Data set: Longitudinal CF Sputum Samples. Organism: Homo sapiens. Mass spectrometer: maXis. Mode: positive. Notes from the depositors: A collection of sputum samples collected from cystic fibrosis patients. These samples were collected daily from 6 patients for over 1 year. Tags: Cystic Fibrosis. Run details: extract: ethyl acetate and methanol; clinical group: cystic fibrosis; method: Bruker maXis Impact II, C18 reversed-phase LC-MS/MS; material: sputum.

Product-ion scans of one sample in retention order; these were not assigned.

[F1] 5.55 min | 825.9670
n,Mass,rel. int.
1,234.1195,243
2,306.1457,387
3,434.2430,830
4,519.2196,275
5,547.3263,407
6,548.3288,266
7,646.3950,471
8,759.4717,444
9,779.3765,255
10,825.9663,1000

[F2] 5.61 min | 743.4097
n,Mass,rel. int.
1,184.0722,1000
2,285.1308,92
3,366.1558,94
4,603.5297,203
5,605.5629,125
6,681.3015,127
7,734.4008,93
8,738.7495,109
9,739.9121,98
10,741.3996,92

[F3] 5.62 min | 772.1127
n,Mass,rel. int.
1,143.1183,136
2,159.0939,105
3,184.0741,1000
4,185.0741,134
5,229.1189,220
6,246.1456,196
7,520.8178,119
8,637.8420,130
9,693.8844,119
10,770.6022,217

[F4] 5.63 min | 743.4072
n,Mass,rel. int.
1,116.0769,139
2,184.0733,1000
3,185.0738,240
4,417.2004,126
5,544.3129,150
6,545.9710,144
7,601.5229,168
8,603.5308,201
9,605.5463,202
10,743.4137,162

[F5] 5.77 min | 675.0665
n,Mass,rel. int.
1,118.0840,136
2,184.0726,1000
3,185.0720,186
4,227.0983,145
5,249.1505,141
6,340.1798,190
7,356.2254,117
8,439.2391,148
9,622.0753,116
10,669.8973,132

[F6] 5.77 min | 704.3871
n,Mass,rel. int.
1,110.0837,42
2,120.0786,43
3,184.0727,1000
4,185.0734,105
5,217.1340,69
6,339.2977,84
7,377.6999,42
8,693.6392,42
9,702.5627,52
10,704.3905,96

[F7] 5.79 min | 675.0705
n,Mass,rel. int.
1,87.1017,102
2,184.0445,97
3,184.0720,1000
4,185.0742,117
5,231.1706,132
6,314.0912,99
7,415.8892,108
8,457.2779,120
9,669.3008,106
10,669.4016,106

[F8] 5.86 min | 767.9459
n,Mass,rel. int.
1,104.0584,99
2,184.0722,1000
3,264.2715,109
4,618.4000,97
5,619.3934,155
6,627.5599,107
7,649.8901,140
8,723.4185,99
9,741.0742,105
10,767.9387,219

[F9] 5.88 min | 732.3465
n,Mass,rel. int.
1,86.0969,111
2,104.0537,163
3,184.0720,1000
4,229.1183,134
5,269.1131,117
6,512.2434,222
7,589.5549,101
8,604.7740,104
9,659.3159,418
10,660.3117,153

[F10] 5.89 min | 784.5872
n,Mass,rel. int.
1,184.0734,1000
2,245.1142,62
3,389.2879,47
4,412.2946,47
5,413.2251,58
6,603.5286,255
7,611.0273,50
8,703.3922,57
9,782.5643,111
10,784.5847,311

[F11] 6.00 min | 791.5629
n,Mass,rel. int.
1,184.0730,1000
2,185.0763,92
3,279.1497,74
4,553.6936,88
5,603.5319,663
6,604.5339,226
7,605.5481,715
8,606.5477,261
9,607.5632,78
10,734.5231,93

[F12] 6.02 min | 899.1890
n,Mass,rel. int.
1,229.1528,1000
2,231.1580,111
3,395.2021,89
4,621.8645,89
5,635.3352,95
6,692.3786,119
7,753.4475,141
8,811.4949,93
9,848.9792,146
10,868.5084,112

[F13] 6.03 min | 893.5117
n,Mass,rel. int.
1,229.1546,1000
2,230.1573,214
3,242.1483,137
4,629.5500,234
5,630.5527,242
6,635.8442,109
7,641.3637,107
8,698.3994,109
9,792.9275,107
10,848.9861,99

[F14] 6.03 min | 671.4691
n,Mass,rel. int.
1,129.1036,328
2,138.0574,127
3,184.0707,581
4,186.1235,1000
5,264.2703,310
6,453.3422,270
7,538.4292,180
8,548.4353,130
9,566.4260,479
10,671.4641,312

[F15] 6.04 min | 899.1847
n,Mass,rel. int.
1,229.1535,1000
2,230.1568,150
3,585.3141,136
4,640.3582,149
5,640.6110,81
6,692.3971,81
7,735.4051,89
8,893.1901,133
9,893.8593,81
10,897.5468,98

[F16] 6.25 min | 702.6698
n,Mass,rel. int.
1,184.0728,1000
2,185.0757,105
3,255.0954,122
4,273.1096,45
5,339.2834,63
6,386.1929,75
7,415.2083,46
8,512.2469,44
9,563.5320,42
10,659.3110,106

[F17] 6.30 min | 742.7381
n,Mass,rel. int.
1,184.0724,1000
2,315.1397,34
3,476.3122,33
4,518.2900,27
5,601.5161,35
6,603.5333,89
7,604.5433,36
8,605.5508,64
9,645.3170,26
10,669.3609,34

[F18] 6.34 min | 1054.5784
n,Mass,rel. int.
1,358.1703,1000
2,359.1696,190
3,471.2527,140
4,495.3364,69
5,516.3111,81
6,517.8212,64
7,756.5449,83
8,797.9159,65
9,833.5087,71
10,837.8862,69

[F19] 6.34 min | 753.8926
n,Mass,rel. int.
1,136.0735,493
2,215.1353,345
3,337.2672,379
4,361.2736,1000
5,362.2746,509
6,363.2867,709
7,364.2601,456
8,389.3023,681
9,613.5514,460
10,750.5386,376

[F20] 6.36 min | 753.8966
n,Mass,rel. int.
1,136.0748,602
2,184.0743,545
3,187.1442,281
4,283.1269,448
5,361.2712,1000
6,362.2726,302
7,363.2928,276
8,389.3012,497
9,390.2776,394
10,613.5497,331

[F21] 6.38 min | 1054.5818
n,Mass,rel. int.
1,212.1035,110
2,358.1705,1000
3,359.1725,276
4,378.1546,68
5,471.2473,78
6,566.5504,64
7,783.5543,69
8,791.4056,53
9,1045.1033,65
10,1054.5831,277

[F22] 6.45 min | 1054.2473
n,Mass,rel. int.
1,147.0779,56
2,358.1683,1000
3,359.1737,167
4,360.2121,28
5,437.1974,32
6,471.2592,103
7,472.2592,47
8,478.2892,30
9,782.5792,37
10,1054.2377,125

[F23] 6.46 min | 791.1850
n,Mass,rel. int.
1,184.0726,518
2,185.0773,117
3,358.1695,134
4,603.5329,674
5,604.5356,420
6,605.5483,1000
7,606.5460,729
8,787.6043,165
9,788.6224,165
10,789.6094,129

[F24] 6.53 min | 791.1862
n,Mass,rel. int.
1,184.0727,1000
2,339.2858,120
3,358.1729,187
4,603.5334,749
5,604.5343,540
6,605.5483,970
7,606.5494,538
8,607.5541,94
9,787.6019,86
10,788.6118,186

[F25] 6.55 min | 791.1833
n,Mass,rel. int.
1,184.0728,738
2,358.1720,155
3,603.5323,667
4,604.5331,343
5,605.5486,1000
6,606.5494,593
7,607.5536,97
8,787.6063,103
9,788.6075,298
10,789.6241,84

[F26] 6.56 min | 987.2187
n,Mass,rel. int.
1,339.2879,103
2,355.2155,104
3,358.1694,1000
4,472.2023,91
5,503.2921,104
6,520.3334,92
7,542.3212,188
8,871.4968,161
9,922.0264,120
10,985.5316,95

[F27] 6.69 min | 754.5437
n,Mass,rel. int.
1,147.1135,88
2,184.0727,1000
3,260.1959,74
4,337.2713,80
5,361.2735,139
6,382.2693,272
7,389.3019,145
8,467.3565,83
9,495.3560,81
10,754.5421,808

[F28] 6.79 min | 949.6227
n,Mass,rel. int.
1,104.1074,82
2,184.0720,91
3,459.2556,30
4,478.3243,52
5,496.3369,1000
6,497.3444,403
7,498.3334,45
8,518.3169,233
9,519.3282,31
10,520.3265,45

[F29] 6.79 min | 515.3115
n,Mass,rel. int.
1,104.1066,360
2,146.9803,64
3,240.0974,31
4,313.2747,95
5,459.2467,1000
6,460.2451,45
7,478.3226,65
8,485.7715,41
9,486.2741,23
10,515.3120,165

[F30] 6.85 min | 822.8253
n,Mass,rel. int.
1,184.0728,1000
2,185.0791,154
3,274.0836,100
4,337.2711,136
5,406.1761,196
6,522.3534,265
7,604.3788,100
8,662.7220,105
9,819.6014,109
10,820.6242,163

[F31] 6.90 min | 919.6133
n,Mass,rel. int.
1,339.2880,490
2,397.2779,233
3,422.3008,178
4,440.3138,1000
5,441.3181,246
6,462.3008,238
7,480.3069,778
8,481.3078,418
9,482.3600,408
10,483.3569,152

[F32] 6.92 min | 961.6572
n,Mass,rel. int.
1,104.1061,60
2,339.2895,65
3,438.2963,67
4,462.2948,52
5,480.3056,383
6,481.3123,86
7,482.3579,885
8,483.3623,188
9,522.3526,1000
10,523.3571,337

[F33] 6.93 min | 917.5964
n,Mass,rel. int.
1,104.1067,60
2,339.2881,253
3,340.2909,78
4,438.2950,360
5,439.3022,72
6,462.2950,179
7,480.3069,724
8,481.3098,218
9,482.3579,1000
10,483.3609,181

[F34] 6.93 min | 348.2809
n,Mass,rel. int.
1,84.0819,67
2,102.0908,716
3,123.1180,437
4,184.1747,80
5,255.2325,399
6,256.2338,124
7,302.1952,251
8,303.1985,109
9,312.2875,1000
10,313.2933,100

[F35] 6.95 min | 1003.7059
n,Mass,rel. int.
1,104.1078,84
2,480.3443,256
3,481.3468,73
4,482.3575,664
5,483.3639,142
6,522.3525,1000
7,523.3593,283
8,524.3616,55
9,1001.6932,171
10,1003.7089,284

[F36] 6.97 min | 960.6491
n,Mass,rel. int.
1,104.1055,33
2,184.0731,60
3,480.3439,252
4,481.3462,56
5,482.3546,85
6,504.3406,45
7,522.3549,1000
8,523.3561,299
9,524.3582,30
10,544.3380,31

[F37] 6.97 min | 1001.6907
n,Mass,rel. int.
1,104.1089,43
2,184.0747,73
3,480.3436,487
4,481.3437,177
5,482.3568,203
6,483.3609,37
7,522.3555,1000
8,523.3581,245
9,544.3440,58
10,1001.6930,276

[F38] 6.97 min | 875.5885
n,Mass,rel. int.
1,184.0722,493
2,284.2938,93
3,420.2869,151
4,438.2953,1000
5,439.2993,195
6,440.3064,75
7,502.3363,76
8,503.3296,74
9,504.3305,125
10,544.3350,248

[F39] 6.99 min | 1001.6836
n,Mass,rel. int.
1,184.0729,241
2,389.1873,115
3,480.3062,288
4,480.3486,305
5,482.3636,104
6,504.3412,101
7,522.3552,1000
8,523.3591,287
9,524.3643,119
10,830.4630,107

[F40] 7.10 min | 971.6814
n,Mass,rel. int.
1,104.1067,78
2,464.3142,123
3,506.3231,92
4,506.3565,149
5,507.3184,40
6,508.2790,38
7,508.3749,1000
8,509.3768,266
9,510.3564,152
10,630.6197,39

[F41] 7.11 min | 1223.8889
n,Mass,rel. int.
1,184.0725,319
2,464.3116,136
3,508.3801,42
4,756.5421,62
5,758.5706,281
6,759.5756,124
7,760.5844,1000
8,761.5870,521
9,762.5878,121
10,782.5731,42

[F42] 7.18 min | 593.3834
n,Mass,rel. int.
1,130.0874,246
2,200.1377,406
3,260.1959,326
4,268.2235,407
5,285.1562,444
6,382.2713,1000
7,450.3333,344
8,544.3434,832
9,545.2935,280
10,577.1335,862

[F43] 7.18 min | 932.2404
n,Mass,rel. int.
1,125.0946,94
2,339.3012,109
3,341.3109,150
4,464.3073,1000
5,465.3182,606
6,466.3128,289
7,530.3760,103
8,631.9105,122
9,718.5913,94
10,891.5123,109

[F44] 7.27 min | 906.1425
n,Mass,rel. int.
1,184.0754,202
2,452.3152,179
3,627.5364,464
4,629.5534,179
5,630.5466,165
6,649.5264,135
7,685.8447,109
8,785.5809,113
9,902.7097,103
10,906.1376,1000

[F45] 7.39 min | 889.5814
n,Mass,rel. int.
1,184.0730,122
2,264.2692,111
3,282.2877,97
4,341.3045,240
5,548.5352,118
6,627.5339,581
7,628.5382,261
8,629.5473,1000
9,630.5555,338
10,631.5549,227

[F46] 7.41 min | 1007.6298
n,Mass,rel. int.
1,184.0706,49
2,341.3042,267
3,342.3061,64
4,421.2718,62
5,464.3116,246
6,465.3097,39
7,482.3221,1000
8,483.3274,234
9,524.3680,215
10,526.3029,108

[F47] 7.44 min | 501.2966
n,Mass,rel. int.
1,118.0875,49
2,140.0650,41
3,203.1788,89
4,341.3045,232
5,341.3417,49
6,361.2767,124
7,443.2472,190
8,461.2645,1000
9,478.3241,48
10,495.2235,44

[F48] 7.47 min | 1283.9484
n,Mass,rel. int.
1,184.0736,396
2,524.3689,619
3,525.3703,303
4,758.5695,334
5,759.5675,161
6,760.5852,775
7,761.5789,323
8,783.5812,106
9,1281.9286,379
10,1283.9456,1000

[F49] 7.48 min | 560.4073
n,Mass,rel. int.
1,86.1011,118
2,104.1076,744
3,109.0979,87
4,124.0842,86
5,125.0045,98
6,133.1046,88
7,184.0733,1000
8,292.2750,100
9,393.2126,89
10,560.4010,912

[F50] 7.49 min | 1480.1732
n,Mass,rel. int.
1,184.0722,477
2,720.5829,209
3,734.5752,664
4,735.5732,208
5,754.5699,171
6,758.5660,537
7,760.5850,1000
8,761.6025,455
9,1478.1625,300
10,1480.1826,713

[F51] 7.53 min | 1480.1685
n,Mass,rel. int.
1,184.0725,348
2,734.5782,463
3,735.5767,299
4,756.5472,215
5,758.5677,480
6,759.5602,278
7,760.5820,1000
8,761.5954,298
9,1478.1523,280
10,1480.1710,373

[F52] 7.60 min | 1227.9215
n,Mass,rel. int.
1,184.0706,170
2,366.1375,1000
3,367.1427,121
4,528.1949,118
5,756.5455,71
6,758.5707,211
7,759.5653,104
8,760.5806,983
9,761.5843,414
10,762.5842,138

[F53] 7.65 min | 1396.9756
n,Mass,rel. int.
1,466.3271,1000
2,467.3343,272
3,468.3326,76
4,508.3783,46
5,510.4013,48
6,511.3910,60
7,734.5588,79
8,735.5736,47
9,931.6486,180
10,932.6498,101

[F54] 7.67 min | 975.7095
n,Mass,rel. int.
1,120.0812,76
2,264.2654,154
3,466.3187,104
4,508.3724,1000
5,509.3763,221
6,510.3898,543
7,511.3876,127
8,630.6223,135
9,631.6197,101
10,632.6301,110

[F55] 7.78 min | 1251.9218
n,Mass,rel. int.
1,184.0735,202
2,756.5632,76
3,757.5724,56
4,758.5683,417
5,759.5734,164
6,760.5845,1000
7,761.5878,347
8,762.5985,154
9,782.5554,73
10,784.5735,62

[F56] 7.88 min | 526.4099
n,Mass,rel. int.
1,102.0925,136
2,115.0368,39
3,123.1156,165
4,255.2296,517
5,256.2335,81
6,312.2892,1000
7,313.2905,238
8,338.3076,81
9,341.3066,85
10,526.4102,107

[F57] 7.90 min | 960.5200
n,Mass,rel. int.
1,120.0798,468
2,237.1217,1000
3,238.1283,196
4,555.2595,108
5,616.6054,100
6,683.3178,156
7,704.2773,93
8,889.9786,146
9,890.4923,144
10,891.0032,128

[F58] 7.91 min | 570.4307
n,Mass,rel. int.
1,181.0983,349
2,205.1194,83
3,219.1732,263
4,237.1582,1000
5,238.1621,246
6,329.1517,386
7,385.2106,446
8,386.2163,81
9,441.2741,233
10,442.2821,180

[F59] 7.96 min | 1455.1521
n,Mass,rel. int.
1,184.0740,145
2,721.5920,244
3,724.5193,135
4,730.5599,86
5,734.5682,1000
6,735.5718,317
7,760.5878,151
8,782.5629,103
9,787.5951,90
10,1455.1378,166

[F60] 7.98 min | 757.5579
n,Mass,rel. int.
1,184.0728,1000
2,185.0758,37
3,757.5528,14

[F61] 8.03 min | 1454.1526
n,Mass,rel. int.
1,184.0743,206
2,728.5582,128
3,733.5563,146
4,734.5662,1000
5,735.5762,302
6,760.5892,194
7,786.5858,181
8,786.6187,170
9,787.6035,172
10,1454.1503,440

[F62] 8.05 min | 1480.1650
n,Mass,rel. int.
1,184.0750,190
2,734.5668,588
3,735.5706,276
4,758.5718,398
5,759.5748,179
6,760.5873,1000
7,761.5899,598
8,1478.1289,192
9,1478.1842,249
10,1480.1608,520

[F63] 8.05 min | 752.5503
n,Mass,rel. int.
1,184.0724,1000
2,185.0751,170
3,361.2721,958
4,362.2770,235
5,363.2835,109
6,387.2851,166
7,388.2888,76
8,389.3023,134
9,390.2760,282
10,609.5176,104

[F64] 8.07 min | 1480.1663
n,Mass,rel. int.
1,184.0740,184
2,734.5663,704
3,735.5722,358
4,750.5343,109
5,758.5665,309
6,759.5787,164
7,760.5828,1000
8,761.5869,411
9,1478.1460,237
10,1480.1636,887

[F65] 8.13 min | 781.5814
n,Mass,rel. int.
1,184.0727,1000
2,185.0753,44
3,337.2718,14
4,361.2698,13
5,389.3031,49
6,390.3045,12
7,392.2898,18
8,599.5104,14
9,723.4888,31
10,724.4945,16

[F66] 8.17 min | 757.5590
n,Mass,rel. int.
1,184.0726,1000
2,185.0763,44
3,613.5517,11
4,757.5549,14

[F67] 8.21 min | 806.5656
n,Mass,rel. int.
1,146.9821,501
2,184.0724,1000
3,603.5354,98
4,623.4999,261
5,624.5010,157
6,625.5147,297
7,747.4953,357
8,748.4921,91
9,749.5092,260
10,806.5619,590

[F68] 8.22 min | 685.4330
n,Mass,rel. int.
1,138.0540,37
2,165.0907,21
3,184.0727,1000
4,250.2511,25
5,264.2649,32
6,496.2687,31
7,497.2698,45
8,553.3364,22
9,609.3951,34
10,685.4318,561

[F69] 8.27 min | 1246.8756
n,Mass,rel. int.
1,184.0735,273
2,366.1379,113
3,756.5668,53
4,758.5663,266
5,759.5776,49
6,760.5821,1000
7,761.5875,432
8,762.5945,73
9,782.5530,40
10,806.5591,50

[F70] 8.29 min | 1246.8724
n,Mass,rel. int.
1,184.0737,239
2,366.1384,129
3,756.5543,79
4,758.5673,193
5,759.5722,95
6,760.5798,1000
7,761.5817,398
8,782.5534,76
9,783.5786,65
10,786.5972,75

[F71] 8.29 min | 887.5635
n,Mass,rel. int.
1,184.0719,574
2,203.1790,80
3,283.0176,220
4,341.3049,496
5,345.2783,108
6,627.5298,965
7,628.5355,427
8,629.5463,1000
9,630.5478,399
10,631.5465,81

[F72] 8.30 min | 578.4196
n,Mass,rel. int.
1,86.0980,82
2,91.0571,82
3,104.1068,311
4,157.0928,100
5,184.0733,1000
6,185.0783,91
7,186.9822,82
8,258.1070,157
9,342.0380,80
10,578.4166,299

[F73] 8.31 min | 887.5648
n,Mass,rel. int.
1,149.1339,112
2,184.0733,388
3,341.3037,200
4,342.3163,122
5,549.5392,84
6,627.5300,1000
7,628.5349,548
8,629.5503,728
9,630.5572,259
10,887.5582,81

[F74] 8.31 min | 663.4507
n,Mass,rel. int.
1,184.0714,367
2,439.1993,344
3,440.2081,160
4,495.2671,1000
5,496.2626,371
6,497.2833,143
7,551.3331,750
8,552.3276,332
9,607.3899,518
10,608.3936,389

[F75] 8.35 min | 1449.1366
n,Mass,rel. int.
1,184.0739,389
2,720.5922,579
3,721.5844,273
4,734.5679,313
5,782.5684,424
6,784.5846,679
7,785.5825,242
8,786.5953,1000
9,787.5929,354
10,1449.1483,437

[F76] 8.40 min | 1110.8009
n,Mass,rel. int.
1,184.0729,370
2,366.1298,112
3,721.6008,120
4,735.5765,152
5,768.5698,116
6,780.5587,158
7,782.5648,1000
8,783.5670,269
9,808.5758,192
10,809.5784,116

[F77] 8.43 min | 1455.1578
n,Mass,rel. int.
1,184.0712,319
2,720.5852,297
3,734.5677,1000
4,735.5623,176
5,736.5885,148
6,760.5763,192
7,787.5906,182
8,792.5973,205
9,1452.1455,198
10,1455.1617,505

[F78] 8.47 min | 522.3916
n,Mass,rel. int.
1,98.9820,93
2,133.0969,168
3,155.0090,197
4,184.0719,380
5,219.2059,86
6,348.3611,1000
7,349.3588,247
8,350.3647,98
9,366.3723,317
10,367.3794,119

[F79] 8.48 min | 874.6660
n,Mass,rel. int.
1,86.0986,33
2,146.9796,27
3,184.0723,1000
4,185.0763,28
5,813.5668,31
6,814.5673,26
7,815.5970,47
8,817.6151,26
9,872.6486,69
10,874.6663,110

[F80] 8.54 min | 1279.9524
n,Mass,rel. int.
1,184.0739,373
2,564.4469,118
3,734.5708,94
4,758.5624,155
5,759.5643,172
6,760.5839,1000
7,761.5839,599
8,782.5715,135
9,786.5897,125
10,787.5997,129

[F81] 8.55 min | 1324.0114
n,Mass,rel. int.
1,184.0742,252
2,564.4330,501
3,760.5756,345
4,761.5917,320
5,762.6046,146
6,782.5461,195
7,800.6600,140
8,807.5758,165
9,1321.9896,462
10,1324.0189,1000

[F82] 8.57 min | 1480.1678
n,Mass,rel. int.
1,734.5654,1000
2,735.5728,277
3,746.5923,187
4,759.5651,173
5,760.5841,782
6,761.5978,278
7,782.5626,189
8,818.6049,173
9,1478.1813,251
10,1480.1733,948

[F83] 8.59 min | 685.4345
n,Mass,rel. int.
1,184.0730,1000
2,264.2675,24
3,496.2633,20
4,497.2686,22
5,520.4977,19
6,552.3304,26
7,553.3416,29
8,608.3889,19
9,609.3940,27
10,685.4337,794

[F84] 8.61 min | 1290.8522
n,Mass,rel. int.
1,184.0731,180
2,185.0822,25
3,756.5514,60
4,757.5521,47
5,758.5672,161
6,759.5832,48
7,760.5831,1000
8,761.5861,449
9,762.5874,114
10,782.5696,29

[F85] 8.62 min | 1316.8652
n,Mass,rel. int.
1,184.0730,279
2,746.5999,49
3,760.5784,52
4,782.5685,259
5,783.5703,213
6,784.5838,1000
7,785.5933,369
8,786.5974,967
9,787.5997,402
10,788.6050,154

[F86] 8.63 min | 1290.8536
n,Mass,rel. int.
1,184.0718,281
2,746.6191,43
3,758.5737,243
4,759.5576,94
5,760.5851,1000
6,761.5843,469
7,762.5865,117
8,772.6188,75
9,784.5784,89
10,787.6032,47

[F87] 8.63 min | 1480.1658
n,Mass,rel. int.
1,184.0743,281
2,720.5814,209
3,721.5917,143
4,734.5695,951
5,735.5755,372
6,758.5692,202
7,760.5819,903
8,761.5868,482
9,1478.1792,252
10,1480.1774,1000

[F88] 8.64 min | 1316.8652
n,Mass,rel. int.
1,184.0721,242
2,366.1313,161
3,760.5893,146
4,782.5643,425
5,783.5721,226
6,784.5845,836
7,785.5849,467
8,786.6027,1000
9,787.5985,772
10,788.6153,179

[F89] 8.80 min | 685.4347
n,Mass,rel. int.
1,86.0961,61
2,124.9976,32
3,184.0716,787
4,497.2707,33
5,552.3292,47
6,553.3414,37
7,609.4011,33
8,610.3799,27
9,665.4625,46
10,685.4329,1000

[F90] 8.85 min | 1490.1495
n,Mass,rel. int.
1,184.0720,144
2,734.5670,164
3,735.5793,97
4,746.6003,158
5,758.5616,98
6,759.5657,79
7,760.5811,1000
8,761.5836,420
9,762.5856,89
10,786.6008,119

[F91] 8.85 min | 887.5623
n,Mass,rel. int.
1,184.0737,1000
2,267.2638,119
3,283.0122,120
4,341.3039,384
5,605.5502,137
6,627.5303,732
7,628.5380,724
8,629.5485,576
9,630.5471,158
10,630.5847,150

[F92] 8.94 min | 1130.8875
n,Mass,rel. int.
1,184.0741,113
2,468.4397,1000
3,469.4419,481
4,470.4460,44
5,756.5553,38
6,760.5832,55
7,782.5523,105
8,783.5753,75
9,789.5599,34
10,806.5618,41

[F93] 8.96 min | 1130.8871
n,Mass,rel. int.
1,184.0768,118
2,468.4383,1000
3,469.4445,328
4,470.4519,88
5,756.5537,83
6,760.5907,56
7,770.6108,55
8,782.5685,98
9,783.5640,56
10,788.5729,66

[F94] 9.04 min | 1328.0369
n,Mass,rel. int.
1,184.0745,241
2,751.5574,74
3,757.5511,77
4,758.5798,142
5,760.5809,1000
6,761.5870,589
7,762.5914,121
8,782.5734,225
9,786.5933,116
10,808.5778,102

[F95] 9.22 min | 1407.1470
n,Mass,rel. int.
1,184.0757,653
2,703.4845,79
3,703.5695,1000
4,704.5731,464
5,725.5777,81
6,744.6006,90
7,746.6183,137
8,747.5949,112
9,887.6622,107
10,1407.1628,829

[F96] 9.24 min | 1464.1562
n,Mass,rel. int.
1,184.0777,158
2,703.5752,642
3,704.5736,306
4,720.5931,194
5,725.5568,189
6,734.5665,159
7,758.5737,116
8,760.5797,189
9,1461.1340,147
10,1464.1564,1000

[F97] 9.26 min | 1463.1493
n,Mass,rel. int.
1,184.0735,417
2,703.5718,481
3,704.5746,378
4,705.5689,107
5,725.5557,248
6,734.5530,124
7,735.5782,82
8,760.5815,297
9,1461.1254,97
10,1463.1526,1000

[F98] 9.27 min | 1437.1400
n,Mass,rel. int.
1,184.0721,612
2,185.0741,171
3,703.5724,1000
4,704.5757,703
5,705.5715,201
6,706.5941,133
7,725.5555,369
8,726.5546,216
9,760.5762,174
10,1437.1372,803

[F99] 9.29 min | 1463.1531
n,Mass,rel. int.
1,184.0743,287
2,703.5721,524
3,704.5694,184
4,705.5775,210
5,725.5565,139
6,735.5721,94
7,760.5894,205
8,943.6561,87
9,1461.1458,131
10,1463.1500,1000

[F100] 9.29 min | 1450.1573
n,Mass,rel. int.
1,184.0725,311
2,185.0796,35
3,703.5719,1000
4,704.5769,499
5,705.5688,77
6,706.5841,37
7,725.5518,79
8,726.5530,39
9,1448.1735,29
10,1450.1677,61

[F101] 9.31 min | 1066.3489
n,Mass,rel. int.
1,184.0733,453
2,264.2487,59
3,575.3005,65
4,703.5733,1000
5,704.5842,494
6,705.5926,114
7,725.5515,628
8,726.5575,273
9,727.5586,65
10,809.6122,55

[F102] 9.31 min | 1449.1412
n,Mass,rel. int.
1,184.0728,182
2,703.5717,1000
3,704.5757,362
4,705.5800,44
5,720.5822,26
6,725.5588,31
7,726.5573,33
8,1407.1604,40
9,1408.1317,27
10,1447.1523,19

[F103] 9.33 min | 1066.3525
n,Mass,rel. int.
1,184.0738,359
2,606.5438,63
3,703.5751,1000
4,704.5756,751
5,705.5825,110
6,725.5510,589
7,726.5593,174
8,727.5755,87
9,785.5842,72
10,809.5779,95

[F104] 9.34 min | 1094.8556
n,Mass,rel. int.
1,184.0735,161
2,703.5729,1000
3,704.5793,360
4,705.5616,224
5,725.5526,657
6,726.5574,258
7,727.5553,114
8,756.5329,70
9,782.5766,146
10,808.5834,83

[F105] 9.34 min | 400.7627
n,Mass,rel. int.
1,184.0740,1000
2,185.0758,94
3,213.9551,81
4,222.0160,71
5,264.2722,78
6,274.0151,134
7,293.1537,166
8,294.1511,159
9,371.2634,66
10,380.7459,69

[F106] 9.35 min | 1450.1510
n,Mass,rel. int.
1,184.0729,261
2,703.5720,1000
3,704.5799,377
4,705.5836,127
5,725.5557,82
6,726.5497,39
7,786.5784,27
8,1406.1768,25
9,1448.1433,27
10,1450.1688,45

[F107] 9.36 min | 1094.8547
n,Mass,rel. int.
1,184.0726,463
2,703.5710,1000
3,704.5737,525
4,725.5563,735
5,725.6337,64
6,726.5558,396
7,742.5931,67
8,760.5770,149
9,780.5320,64
10,833.6235,65

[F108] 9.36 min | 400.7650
n,Mass,rel. int.
1,133.0977,89
2,136.1221,89
3,184.0719,1000
4,214.9465,98
5,256.0068,248
6,264.2660,172
7,271.0449,73
8,280.1396,102
9,380.2419,65
10,389.1477,98

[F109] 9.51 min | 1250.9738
n,Mass,rel. int.
1,145.0893,37
2,184.0730,349
3,185.0744,48
4,703.5709,1000
5,704.5753,337
6,705.5717,74
7,760.5666,42
8,778.5770,32
9,782.5678,40
10,783.5582,32

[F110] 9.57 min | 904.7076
n,Mass,rel. int.
1,184.0732,1000
2,185.0744,66
3,605.5335,32
4,628.5277,29
5,786.5842,39
6,900.6891,31
7,901.6801,50
8,902.6342,25
9,902.6963,69
10,904.7145,107

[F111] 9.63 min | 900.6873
n,Mass,rel. int.
1,146.9801,54
2,184.0719,1000
3,185.0757,82
4,715.5908,71
5,717.6063,49
6,839.6018,56
7,841.6052,77
8,844.6172,46
9,898.6710,88
10,900.6874,177

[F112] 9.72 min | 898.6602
n,Mass,rel. int.
1,146.9802,97
2,184.0730,1000
3,185.0714,80
4,666.4799,63
5,725.5743,68
6,839.5967,54
7,841.6040,130
8,842.5938,73
9,896.6586,66
10,898.6474,125

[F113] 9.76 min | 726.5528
n,Mass,rel. int.
1,146.9819,163
2,184.0736,340
3,337.2728,287
4,339.2872,157
5,542.4896,1000
6,543.4911,321
7,585.5242,201
8,666.4820,952
9,667.4849,366
10,726.5590,170

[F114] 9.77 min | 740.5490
n,Mass,rel. int.
1,146.9830,62
2,184.0728,1000
3,185.0742,83
4,186.0749,34
5,337.2737,19
6,599.5018,20
7,603.5336,145
8,605.5480,22
9,667.4788,18
10,683.4995,66

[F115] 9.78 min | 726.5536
n,Mass,rel. int.
1,146.9821,192
2,184.0723,407
3,337.2719,352
4,339.2883,170
5,542.4887,979
6,543.4938,397
7,585.5203,223
8,666.4818,1000
9,667.4836,346
10,726.5612,144

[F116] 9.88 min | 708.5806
n,Mass,rel. int.
1,124.9993,12
2,184.0727,1000
3,185.0754,254
4,186.0775,122
5,705.5807,15
6,706.5750,16

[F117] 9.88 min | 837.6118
n,Mass,rel. int.
1,146.9807,64
2,184.0723,1000
3,185.0751,70
4,236.2315,67
5,264.2687,128
6,361.2690,63
7,492.4769,107
8,493.4770,112
9,776.5912,99
10,834.5885,75

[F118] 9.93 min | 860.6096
n,Mass,rel. int.
1,184.0727,1000
2,250.2548,73
3,262.2527,414
4,263.2547,110
5,500.4860,117
6,518.4904,447
7,519.4932,191
8,520.5126,82
9,842.5935,134
10,858.5942,83
